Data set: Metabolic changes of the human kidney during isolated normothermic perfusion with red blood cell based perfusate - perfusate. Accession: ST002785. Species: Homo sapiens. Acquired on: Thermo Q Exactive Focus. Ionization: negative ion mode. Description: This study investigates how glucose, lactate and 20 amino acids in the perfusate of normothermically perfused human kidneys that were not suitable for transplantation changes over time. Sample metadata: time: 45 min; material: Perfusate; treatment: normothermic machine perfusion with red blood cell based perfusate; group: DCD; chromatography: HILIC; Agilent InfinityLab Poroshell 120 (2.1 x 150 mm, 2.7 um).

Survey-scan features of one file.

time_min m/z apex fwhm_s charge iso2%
3.38 248.979 1.3e5 25 - -
3.38 409.986 6.3e4 13 - -
3.38 498.991 3.9e4 24 - -
3.38 515.993 3.5e4 34 - -
3.39 106.923 2.6e5 38 - -
3.39 252.974 3.2e4 19 - -
3.40 94.990 1.2e5 40 - -
3.40 499.656 3.9e4 14 - -
3.41 198.934 7.6e4 92 - -
3.41 96.988 3.8e4 22 - -
3.41 837.002 3.4e4 16 - -
3.41 74.940 2.4e5 45 - -
3.41 91.967 1.3e5 36 - -
3.41 187.019 1.0e5 32 - -
3.41 135.074 3.8e4 8 - -
3.41 497.659 3.8e4 19 - -
3.41 839.998 3.3e4 22 - -
3.42 136.899 5.8e4 2 - -
3.43 303.980 9.3e4 31 - -
3.43 178.950 5.3e4 36 - -
3.43 498.325 3.4e4 17 - -
3.43 180.947 3.2e4 24 - -
3.43 299.985 5.5e4 23 - -
3.43 305.977 4.8e4 22 - -
3.43 225.024 3.3e4 26 - -
3.44 251.945 1.1e5 38 - -
3.44 329.922 1.1e5 34 - -
3.44 200.931 9.8e4 93 - -
3.44 253.942 9.7e4 44 - -
3.44 276.932 8.9e4 36 - -
3.44 460.992 8.6e4 27 - -
3.44 234.931 5.7e4 37 - -
3.44 331.480 5.3e4 17 - -
3.44 282.935 3.2e4 55 - -
3.44 202.929 4.8e4 91 - -
3.46 434.893 3.4e4 24 - -
3.48 134.990 4.8e4 8 - -
3.49 283.069 3.6e4 19 - -
3.52 168.832 1.2e5 96 - -
3.52 280.938 7.5e4 56 - -
3.53 165.837 2.7e5 95 - -
3.53 163.840 2.6e5 95 - -
3.53 180.053 6.5e4 20 - -
3.53 305.047 3.6e4 23 - -
3.53 167.834 7.9e4 59 - -
3.53 239.106 4.7e4 38 - -
3.53 134.853 3.2e4 54 - -
3.55 177.860 8.6e4 92 - -
3.55 123.022 4.6e4 37 - -
3.55 202.961 4.0e4 55 - -
3.56 179.860 5.0e4 91 - -
3.56 371.161 3.7e4 33 - -
3.57 303.050 1.0e5 17 - -
3.58 222.968 2.3e5 57 - -
3.58 243.135 4.3e4 55 - -
3.59 286.925 2.2e5 40 - -
3.59 236.092 1.1e5 15 - -
3.59 283.082 7.4e4 19 - -
3.59 239.913 6.4e4 22 - -
3.59 142.925 5.7e4 21 - -
3.59 183.934 3.4e4 11 - -
3.59 385.150 1.5e5 57 - -
3.59 237.917 9.8e4 40 - -
3.59 250.949 4.6e4 20 - -
3.59 327.072 3.3e4 22 - -
3.60 237.008 1.1e5 14 - -
3.61 288.922 2.2e5 38 - -
3.61 407.129 1.4e5 18 - -
3.61 186.002 1.3e5 12 - -
3.61 241.003 3.9e4 10 - -
3.61 184.005 1.8e5 16 - -
3.61 173.968 1.6e5 12 - -
3.61 239.005 1.0e5 13 - -
3.61 386.154 3.6e4 11 - -
3.61 162.931 3.2e4 20 - -
3.62 290.919 7.9e4 21 - -
3.62 162.934 4.0e4 28 - -
3.62 149.025 6.9e4 28 - -
3.62 201.983 5.3e4 12 - -
3.62 279.057 4.6e4 50 - -
3.63 277.060 1.5e5 53 - -
3.63 406.136 8.6e4 20 - -
3.63 267.036 4.5e4 15 - -
3.63 408.133 3.2e4 18 - -
3.64 161.935 2.0e5 28 - -
3.64 152.884 1.8e5 47 - -
3.64 268.801 7.8e4 24 - -
3.64 270.798 4.6e4 25 - -
3.64 204.942 4.3e4 9 - -
3.65 150.887 1.8e5 46 - -
3.66 154.881 6.8e4 39 - -
3.66 169.045 4.1e4 29 - -
3.66 265.040 3.7e4 17 - -
3.66 226.996 2.4e5 95 - -
3.66 228.993 7.7e4 85 - -
3.66 337.035 7.6e4 23 - -
3.66 299.061 4.5e4 22 - -
3.66 342.025 4.3e4 20 - -
3.66 210.000 3.3e4 27 - -
3.67 87.045 1.5e5 71 - -
